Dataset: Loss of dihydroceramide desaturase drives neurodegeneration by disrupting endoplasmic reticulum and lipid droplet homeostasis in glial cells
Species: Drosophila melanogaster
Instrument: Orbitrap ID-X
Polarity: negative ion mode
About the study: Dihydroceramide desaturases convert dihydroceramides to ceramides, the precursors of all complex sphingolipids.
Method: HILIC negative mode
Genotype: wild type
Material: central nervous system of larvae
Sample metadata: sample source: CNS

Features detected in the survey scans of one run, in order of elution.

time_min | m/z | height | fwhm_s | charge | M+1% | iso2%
4.00 | 99.926 | 3.4e3 | 20 | - | - | -
4.00 | 113.024 | 3.0e3 | 30 | - | - | -
4.00 | 127.051 | 2.9e3 | 9 | - | - | -
4.00 | 84.020 | 2.1e3 | 47 | - | - | -
4.00 | 117.928 | 1.9e3 | 18 | - | - | -
4.03 | 173.082 | 5.3e3 | 13 | - | - | -
4.03 | 105.046 | 3.8e3 | 13 | - | - | -
4.03 | 111.009 | 3.2e3 | 37 | - | - | -
4.03 | 215.056 | 2.9e3 | 56 | - | - | -
4.03 | 161.045 | 2.4e3 | 39 | - | - | -
4.06 | 194.906 | 8.4e3 | 20 | - | - | -
4.06 | 133.041 | 5.6e3 | 22 | - | - | -
4.06 | 181.052 | 4.5e3 | 56 | - | - | -
4.06 | 148.051 | 3.9e3 | 11 | - | - | -
4.06 | 156.041 | 3.7e3 | 11 | - | - | -
4.06 | 124.040 | 2.5e3 | 13 | - | - | -
4.06 | 104.025 | 2.4e3 | 33 | - | - | -
4.06 | 157.087 | 2.2e3 | 13 | - | - | -
4.06 | 174.956 | 2.0e3 | 11 | - | - | -
4.06 | 440.873 | 1.9e3 | 26 | - | - | -
4.06 | 175.024 | 1.8e3 | 13 | - | - | -
4.09 | 93.035 | 3.8e3 | 15 | - | - | -
4.09 | 108.020 | 3.8e3 | 17 | - | - | -
4.09 | 130.929 | 3.2e3 | 87 | - | - | -
4.09 | 139.051 | 3.2e3 | 13 | - | - | -
4.09 | 132.056 | 3.1e3 | 9 | - | - | -
4.09 | 123.056 | 3.0e3 | 33 | - | - | -
4.09 | 112.040 | 3.0e3 | 17 | - | - | -
4.09 | 94.030 | 2.6e3 | 19 | - | - | -
4.09 | 184.051 | 2.4e3 | 91 | - | - | -
4.09 | 201.077 | 2.1e3 | 72 | - | - | -
4.09 | 100.023 | 1.9e3 | 11 | - | - | -
4.09 | 165.030 | 1.8e3 | 24 | - | - | -
4.09 | 266.090 | 1.8e3 | 9 | - | - | -
4.13 | 116.928 | 2.4e4 | 33 | - | - | -
4.13 | 88.040 | 8.8e3 | 34 | 1 | 11 | -
4.13 | 100.986 | 5.7e3 | 26 | - | - | -
4.13 | 148.043 | 5.6e3 | 7 | - | - | -
4.13 | 87.003 | 2.0e3 | 30 | - | - | -
4.16 | 99.019 | 7.3e3 | 17 | - | - | -
